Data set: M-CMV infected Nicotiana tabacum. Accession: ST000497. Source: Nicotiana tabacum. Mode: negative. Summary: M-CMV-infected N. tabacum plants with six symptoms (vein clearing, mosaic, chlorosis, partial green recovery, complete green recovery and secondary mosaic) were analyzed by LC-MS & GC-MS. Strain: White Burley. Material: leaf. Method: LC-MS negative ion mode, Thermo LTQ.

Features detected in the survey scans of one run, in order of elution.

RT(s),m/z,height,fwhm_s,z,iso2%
183,420.3,1.3e3,4,-,-
183,156.5,9.6e2,3,-,-
183,393.3,9.3e2,4,-,-
184,357.3,4.4e3,3,1,28
184,152.1,1.2e3,36,-,-
184,305.3,1.1e3,4,-,-
184,221.0,2.4e3,3,-,-
184,467.3,1.9e3,4,-,-
184,369.0,1.9e3,2,-,-
184,507.4,9.7e2,5,-,-
184,781.4,9.3e2,3,-,-
184,368.3,8.9e2,5,-,-
184,248.2,8.8e2,2,-,-
184,452.7,7.2e2,3,-,-
185,429.2,3.1e3,2,-,-
185,670.3,2.2e3,2,1,29
185,315.2,2.2e3,3,-,-
185,325.1,1.0e3,2,-,-
185,412.4,7.3e2,7,-,-
185,448.3,5.4e3,2,-,-
185,342.9,5.3e3,3,-,-
185,431.3,3.9e3,2,-,-
185,667.3,3.0e3,2,1,17
185,708.4,2.1e3,2,1,-
185,647.2,2.0e3,2,1,-
185,263.3,1.7e3,2,-,-
185,748.6,1.7e3,2,-,-
185,806.3,1.5e3,3,1,-
185,444.4,1.1e3,5,-,-
185,349.4,1.1e3,2,-,-
185,407.4,1.0e3,3,-,-
185,488.4,8.3e2,8,-,-
185,231.2,7.3e2,7,-,-
186,350.7,5.2e3,3,-,-
186,724.3,4.6e3,2,1,-
186,351.5,2.3e3,2,-,-
186,740.3,1.8e3,2,1,-
186,825.3,1.3e3,3,1,-
186,746.3,1.1e3,2,-,-
186,723.6,1.1e3,3,-,-
186,750.2,8.1e2,2,-,-
186,730.3,5.2e3,2,1,-
186,548.3,3.1e3,2,1,-
186,341.3,2.6e3,2,-,-
186,732.3,1.9e3,2,1,-
186,762.2,1.1e3,2,1,-
186,319.5,9.6e2,7,-,-
187,479.4,3.1e3,2,-,-
187,505.4,1.0e3,5,1,-
187,666.5,9.1e2,4,-,-
187,644.3,7.5e2,3,-,-
187,645.1,3.6e3,2,-,-
187,405.3,1.8e3,2,1,-
187,329.3,1.4e3,3,-,-
187,457.2,1.2e3,2,-,-
188,453.2,1.2e3,3,-,-
188,423.2,4.6e3,2,1,-
188,775.3,3.8e3,2,1,-
188,481.2,3.5e3,5,-,-
188,317.3,3.4e3,2,-,-
188,450.2,3.2e3,2,-,-
188,425.3,3.0e3,2,1,-
188,409.3,2.4e3,2,-,-
188,500.5,1.1e3,2,-,-
188,497.1,9.0e2,3,-,-
188,516.9,5.6e3,2,1,-
188,853.3,5.4e3,2,1,-
188,385.3,5.0e3,2,-,-
188,869.4,3.8e3,2,1,-
188,206.9,3.0e3,13,-,-
188,214.2,2.5e3,3,-,-
188,552.9,1.5e3,3,-,-
188,999.4,1.3e3,2,-,-
188,555.2,1.1e3,3,-,-
188,427.3,1.0e3,3,-,-
188,906.2,1.0e3,2,-,-
188,523.4,9.6e2,3,-,-
188,455.2,8.8e2,4,-,-
188,570.5,8.7e2,6,-,-
188,580.3,7.4e2,3,-,-
189,361.4,3.9e3,2,1,-
189,365.3,1.0e3,2,-,-
189,566.6,8.5e2,3,-,-
189,489.3,8.4e2,2,-,-
189,391.3,7.4e2,8,-,-
189,851.3,2.7e3,2,1,-
189,366.3,1.1e3,3,-,-
190,480.3,5.1e3,2,-,-
190,484.2,5.2e3,3,-,-
190,326.0,4.6e3,2,-,-
190,777.1,3.9e3,2,-,-
190,998.7,3.4e3,1,-,-
190,768.1,2.7e3,2,1,-
190,770.1,2.6e3,2,-,-
190,327.3,2.4e3,3,-,-
190,673.3,2.1e3,2,1,24
190,526.3,1.8e3,3,-,-
190,754.1,1.8e3,2,1,-
190,772.0,1.7e3,3,1,-
190,278.0,1.5e3,3,-,-
